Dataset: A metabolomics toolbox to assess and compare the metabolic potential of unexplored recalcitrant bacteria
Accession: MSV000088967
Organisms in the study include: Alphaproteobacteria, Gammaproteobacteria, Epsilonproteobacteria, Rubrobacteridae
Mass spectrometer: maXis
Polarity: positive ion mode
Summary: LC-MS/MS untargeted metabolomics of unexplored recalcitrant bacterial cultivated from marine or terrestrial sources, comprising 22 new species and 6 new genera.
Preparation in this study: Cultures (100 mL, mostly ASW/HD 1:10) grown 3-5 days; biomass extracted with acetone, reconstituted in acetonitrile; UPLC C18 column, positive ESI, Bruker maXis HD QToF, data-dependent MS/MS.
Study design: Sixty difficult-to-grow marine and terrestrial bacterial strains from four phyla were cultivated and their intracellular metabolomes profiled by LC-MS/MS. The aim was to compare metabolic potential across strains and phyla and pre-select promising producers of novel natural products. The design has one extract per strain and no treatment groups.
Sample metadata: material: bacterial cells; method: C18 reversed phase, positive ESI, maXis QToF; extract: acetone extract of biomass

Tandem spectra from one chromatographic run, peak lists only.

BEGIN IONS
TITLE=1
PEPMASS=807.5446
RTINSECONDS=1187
184.0739 1
551.3033 1
807.5443 100
END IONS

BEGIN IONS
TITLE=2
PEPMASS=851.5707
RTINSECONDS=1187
595.3282 1
792.5508 1
793.5533 1
851.5700 100
END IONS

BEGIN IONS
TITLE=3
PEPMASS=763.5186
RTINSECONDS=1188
705.6131 1
763.5175 100
END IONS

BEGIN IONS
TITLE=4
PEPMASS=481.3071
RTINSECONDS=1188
89.0597 1
283.2643 2
284.2672 1
481.3064 100
END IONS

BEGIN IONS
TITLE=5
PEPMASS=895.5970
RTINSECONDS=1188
639.3572 1
895.5964 100
END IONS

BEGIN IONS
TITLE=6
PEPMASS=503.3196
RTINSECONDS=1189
283.2637 3
284.2659 1
501.3752 1
503.3191 100
END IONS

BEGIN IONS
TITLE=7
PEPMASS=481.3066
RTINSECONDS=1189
283.2635 3
481.3065 100
END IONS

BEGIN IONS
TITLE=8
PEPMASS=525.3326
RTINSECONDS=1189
283.2645 4
284.2676 1
525.3326 100
END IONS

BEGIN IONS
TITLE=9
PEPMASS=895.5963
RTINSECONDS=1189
639.3582 2
895.5967 100
END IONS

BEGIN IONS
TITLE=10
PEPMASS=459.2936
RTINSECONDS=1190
283.2632 2
457.3510 3
459.2929 100
END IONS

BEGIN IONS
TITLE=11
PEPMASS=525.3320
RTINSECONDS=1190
133.0855 1
283.2623 3
284.2672 1
525.3320 100
END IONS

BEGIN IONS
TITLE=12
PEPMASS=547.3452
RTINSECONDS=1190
283.2641 3
545.4026 1
547.3453 100
END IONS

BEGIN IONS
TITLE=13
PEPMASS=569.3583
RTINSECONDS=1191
226.9517 5
283.2643 2
569.3589 100
END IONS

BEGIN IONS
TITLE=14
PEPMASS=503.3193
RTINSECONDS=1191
283.2635 2
501.3750 2
503.3189 100
END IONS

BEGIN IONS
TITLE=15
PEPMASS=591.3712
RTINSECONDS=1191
525.3287 3
591.3706 100
END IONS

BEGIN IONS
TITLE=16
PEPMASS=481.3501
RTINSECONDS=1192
481.3061 29
481.3499 100
481.8074 13
END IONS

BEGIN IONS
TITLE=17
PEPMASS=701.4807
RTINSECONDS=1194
90.9769 1
226.9512 2
420.2163 2
701.4805 100
END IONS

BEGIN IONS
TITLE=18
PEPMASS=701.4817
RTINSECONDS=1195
226.9518 1
420.2162 1
701.4807 100
END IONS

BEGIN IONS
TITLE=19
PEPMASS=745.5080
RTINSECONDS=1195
463.2521 1
603.5372 1
676.4531 1
679.4863 1
745.5070 100
END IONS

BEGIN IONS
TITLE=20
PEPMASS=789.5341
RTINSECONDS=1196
507.2777 1
789.5335 100
END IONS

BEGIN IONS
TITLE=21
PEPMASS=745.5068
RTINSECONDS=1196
745.5073 100
END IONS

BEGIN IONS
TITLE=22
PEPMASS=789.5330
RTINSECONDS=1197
507.2765 1
789.5324 100
END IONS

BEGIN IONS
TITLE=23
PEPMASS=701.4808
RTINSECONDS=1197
701.4805 100
END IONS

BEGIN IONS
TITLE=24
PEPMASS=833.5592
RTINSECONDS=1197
551.3036 1
623.3235 1
833.5598 100
END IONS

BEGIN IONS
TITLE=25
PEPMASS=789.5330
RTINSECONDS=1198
507.2774 1
789.5338 100
END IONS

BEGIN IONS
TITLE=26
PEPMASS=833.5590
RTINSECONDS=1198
551.3033 1
623.3252 1
833.5598 100
END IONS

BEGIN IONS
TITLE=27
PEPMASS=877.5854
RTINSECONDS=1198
595.3301 1
667.3518 1
875.5683 1
877.5859 100
END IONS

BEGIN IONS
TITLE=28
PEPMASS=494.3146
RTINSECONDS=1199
89.0596 1
309.2795 3
310.2822 1
494.3142 100
END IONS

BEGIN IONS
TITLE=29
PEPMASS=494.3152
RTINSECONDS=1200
89.0598 1
133.0866 1
309.2801 4
310.2829 1
494.3147 100
END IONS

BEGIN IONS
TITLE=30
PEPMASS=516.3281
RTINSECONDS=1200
309.2793 3
310.2834 1
516.3275 100
END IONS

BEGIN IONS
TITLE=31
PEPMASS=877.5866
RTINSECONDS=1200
595.3305 1
667.3518 1
875.5714 1
877.5860 100
END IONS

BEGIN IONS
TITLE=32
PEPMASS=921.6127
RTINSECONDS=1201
639.3553 2
711.3774 1
921.6122 100
END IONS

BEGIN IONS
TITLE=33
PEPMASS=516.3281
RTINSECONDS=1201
89.0599 1
133.0862 1
309.2796 4
310.2834 1
516.3271 100
END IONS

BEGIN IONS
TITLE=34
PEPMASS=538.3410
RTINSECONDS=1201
89.0595 1
309.2794 4
310.2829 1
538.3401 100
END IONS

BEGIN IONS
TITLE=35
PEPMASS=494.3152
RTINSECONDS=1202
89.0600 1
133.0859 1
309.2794 3
310.2827 1
494.3140 100
END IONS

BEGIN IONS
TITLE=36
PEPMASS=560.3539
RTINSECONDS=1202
89.0597 1
133.0862 1
309.2798 4
310.2828 1
560.3538 100
END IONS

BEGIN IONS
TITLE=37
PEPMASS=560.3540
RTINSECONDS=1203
89.0599 1
133.0867 1
309.2801 4
310.2840 1
560.3543 100
END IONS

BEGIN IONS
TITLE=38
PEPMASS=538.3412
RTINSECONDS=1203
89.0598 1
309.2796 4
310.2820 1
538.3402 100
END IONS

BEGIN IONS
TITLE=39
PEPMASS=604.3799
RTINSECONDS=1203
89.0601 1
309.2791 4
310.2833 1
538.3398 1
538.8404 1
604.3796 100
END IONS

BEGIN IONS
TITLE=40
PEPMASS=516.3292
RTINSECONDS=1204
89.0598 1
309.2791 3
310.2831 1
516.3271 100
END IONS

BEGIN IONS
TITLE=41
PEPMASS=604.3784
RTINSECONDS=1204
89.0590 1
309.2791 4
310.2824 1
538.3409 1
604.3795 100
END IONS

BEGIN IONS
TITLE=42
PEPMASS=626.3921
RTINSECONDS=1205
309.2806 3
310.2839 1
560.3528 2
560.8568 1
626.3937 100
END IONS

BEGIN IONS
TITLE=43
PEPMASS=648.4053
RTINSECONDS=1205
309.2795 3
582.3685 3
582.8686 3
648.4066 100
END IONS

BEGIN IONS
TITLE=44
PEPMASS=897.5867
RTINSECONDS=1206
897.5864 100
END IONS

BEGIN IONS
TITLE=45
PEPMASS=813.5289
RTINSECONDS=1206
240.0999 5
577.5193 6
676.4540 17
677.4567 7
679.4880 6
811.5253 6
813.5265 100
END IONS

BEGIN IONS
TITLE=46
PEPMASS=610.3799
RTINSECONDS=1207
283.2629 5
610.3795 100
END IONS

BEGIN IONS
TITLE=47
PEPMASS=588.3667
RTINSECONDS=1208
283.2634 2
588.3666 100
END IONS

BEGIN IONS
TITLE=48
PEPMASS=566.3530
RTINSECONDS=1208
90.9766 3
226.9521 8
283.2631 3
566.3542 100
END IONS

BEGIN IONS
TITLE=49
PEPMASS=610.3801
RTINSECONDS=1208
283.2628 2
610.3801 100
END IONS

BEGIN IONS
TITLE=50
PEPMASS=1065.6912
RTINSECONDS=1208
809.4501 3
1065.6893 100
END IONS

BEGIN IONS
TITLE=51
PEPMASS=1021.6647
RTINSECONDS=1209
1021.6637 100
END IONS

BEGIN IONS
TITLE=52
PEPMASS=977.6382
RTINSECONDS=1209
977.6379 100
END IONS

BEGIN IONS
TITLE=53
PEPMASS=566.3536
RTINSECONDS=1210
90.9768 7
226.9514 18
283.2641 4
566.3533 100
END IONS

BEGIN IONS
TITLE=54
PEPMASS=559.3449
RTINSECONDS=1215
309.2778 2
557.3483 11
559.3453 100
END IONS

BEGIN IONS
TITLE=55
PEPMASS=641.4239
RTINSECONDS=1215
639.4062 3
641.4241 100
END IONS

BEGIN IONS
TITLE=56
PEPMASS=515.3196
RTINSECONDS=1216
515.3191 100
END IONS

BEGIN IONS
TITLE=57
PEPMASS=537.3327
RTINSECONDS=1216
265.9646 2
309.2817 4
535.3353 6
537.3331 100
END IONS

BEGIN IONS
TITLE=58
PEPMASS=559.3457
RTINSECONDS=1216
557.3483 39
559.3455 100
END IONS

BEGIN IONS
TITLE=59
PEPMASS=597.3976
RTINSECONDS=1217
595.3758 3
597.3975 100
END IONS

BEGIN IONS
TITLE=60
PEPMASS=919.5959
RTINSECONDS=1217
917.6126 3
919.5963 100
END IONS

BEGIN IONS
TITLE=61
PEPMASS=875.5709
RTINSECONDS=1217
875.5697 100
END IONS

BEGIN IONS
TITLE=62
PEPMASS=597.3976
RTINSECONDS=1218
595.3787 5
597.3964 100
END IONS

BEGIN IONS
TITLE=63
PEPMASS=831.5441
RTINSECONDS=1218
831.5441 100
END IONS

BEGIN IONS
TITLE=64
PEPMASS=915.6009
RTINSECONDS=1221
914.5892 4
915.6005 100
END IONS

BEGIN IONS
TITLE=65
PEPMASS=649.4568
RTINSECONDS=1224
648.4479 5
648.9504 6
649.4575 100
END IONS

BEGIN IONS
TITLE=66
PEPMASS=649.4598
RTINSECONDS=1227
648.4532 7
648.9529 3
649.4586 100
END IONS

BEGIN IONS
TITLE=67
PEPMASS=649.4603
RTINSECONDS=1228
648.4518 6
648.9525 4
649.4587 100
END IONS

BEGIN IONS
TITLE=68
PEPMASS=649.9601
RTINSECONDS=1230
309.2791 3
617.3879 4
648.4494 7
649.9587 100
END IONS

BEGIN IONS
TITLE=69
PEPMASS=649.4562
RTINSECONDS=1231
617.8870 2
649.4582 100
END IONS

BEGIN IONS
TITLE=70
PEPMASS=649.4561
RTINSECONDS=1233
309.2810 2
649.4581 100
END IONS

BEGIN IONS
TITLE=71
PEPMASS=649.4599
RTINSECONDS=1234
309.2773 2
649.4581 100
END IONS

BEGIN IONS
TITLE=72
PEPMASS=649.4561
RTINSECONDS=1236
648.4518 3
648.9500 2
649.4582 100
END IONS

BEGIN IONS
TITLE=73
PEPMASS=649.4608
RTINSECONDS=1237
648.4517 3
648.9536 2
649.4597 100
END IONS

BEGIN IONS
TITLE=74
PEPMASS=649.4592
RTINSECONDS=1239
309.2788 2
647.4239 1
649.4588 100
END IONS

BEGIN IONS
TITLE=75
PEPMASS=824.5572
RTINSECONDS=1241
309.2780 4
824.5557 100
END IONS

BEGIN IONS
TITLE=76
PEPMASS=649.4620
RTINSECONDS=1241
311.2935 2
647.4352 2
649.4579 100
END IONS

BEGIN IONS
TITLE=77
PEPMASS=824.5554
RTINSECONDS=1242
309.2803 3
824.5543 100
END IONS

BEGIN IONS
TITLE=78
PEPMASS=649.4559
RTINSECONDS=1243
311.2956 1
646.9095 3
647.4129 2
647.9113 2
649.4572 100
END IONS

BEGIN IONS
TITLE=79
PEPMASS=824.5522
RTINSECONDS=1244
309.2791 4
824.5537 100
END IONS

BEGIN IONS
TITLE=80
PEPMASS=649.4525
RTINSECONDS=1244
309.2799 1
646.9095 7
647.4117 4
649.4572 100
END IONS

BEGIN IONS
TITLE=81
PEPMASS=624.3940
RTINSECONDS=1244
624.3951 100
END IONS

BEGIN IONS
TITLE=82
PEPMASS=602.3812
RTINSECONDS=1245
283.2634 3
602.3827 100
END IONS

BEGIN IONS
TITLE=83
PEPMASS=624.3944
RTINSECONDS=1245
283.2633 2
624.3958 100
END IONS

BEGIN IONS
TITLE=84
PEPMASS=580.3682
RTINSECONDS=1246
133.0657 3
199.1333 2
203.1434 4
283.2635 3
580.3693 100
END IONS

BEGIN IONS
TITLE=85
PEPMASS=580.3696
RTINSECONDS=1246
133.0657 2
199.1331 2
203.1441 2
283.2635 2
580.3693 100
END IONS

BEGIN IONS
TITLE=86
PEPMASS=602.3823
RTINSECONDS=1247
199.1335 2
283.2633 2
602.3813 100
END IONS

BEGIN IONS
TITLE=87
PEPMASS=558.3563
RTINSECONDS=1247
558.3551 100
END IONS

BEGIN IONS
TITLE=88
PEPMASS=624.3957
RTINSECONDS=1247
199.1323 3
624.3945 100
END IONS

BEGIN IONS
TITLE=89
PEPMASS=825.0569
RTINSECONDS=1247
309.2796 2
825.0560 100
END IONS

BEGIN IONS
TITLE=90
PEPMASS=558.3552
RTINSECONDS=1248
226.9515 2
558.3556 100
END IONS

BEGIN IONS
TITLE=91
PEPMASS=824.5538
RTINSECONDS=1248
309.2792 5
310.2825 2
822.0751 1
822.5783 2
824.5547 100
END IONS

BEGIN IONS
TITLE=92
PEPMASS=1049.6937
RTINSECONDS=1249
1049.6940 100
END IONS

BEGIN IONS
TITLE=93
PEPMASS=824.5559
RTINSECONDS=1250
309.2791 4
310.2823 1
822.0797 1
822.5795 1
824.5549 100
END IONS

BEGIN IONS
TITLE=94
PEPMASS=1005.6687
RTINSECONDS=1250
1004.6501 2
1005.6692 100
END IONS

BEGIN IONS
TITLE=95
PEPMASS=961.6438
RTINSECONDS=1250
961.6438 100
END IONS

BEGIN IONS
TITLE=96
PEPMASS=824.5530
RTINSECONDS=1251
309.2779 5
310.2823 1
822.0757 1
822.5816 1
824.5551 100
END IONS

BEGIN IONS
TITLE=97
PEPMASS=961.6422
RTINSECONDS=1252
961.6431 100
END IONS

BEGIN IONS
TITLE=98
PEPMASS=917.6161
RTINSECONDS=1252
916.5960 3
917.6175 100
END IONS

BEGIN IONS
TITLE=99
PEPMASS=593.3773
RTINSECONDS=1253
593.3766 100
END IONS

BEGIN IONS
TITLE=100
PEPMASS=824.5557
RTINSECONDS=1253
309.2793 5
310.2833 2
822.5751 1
824.5551 100
END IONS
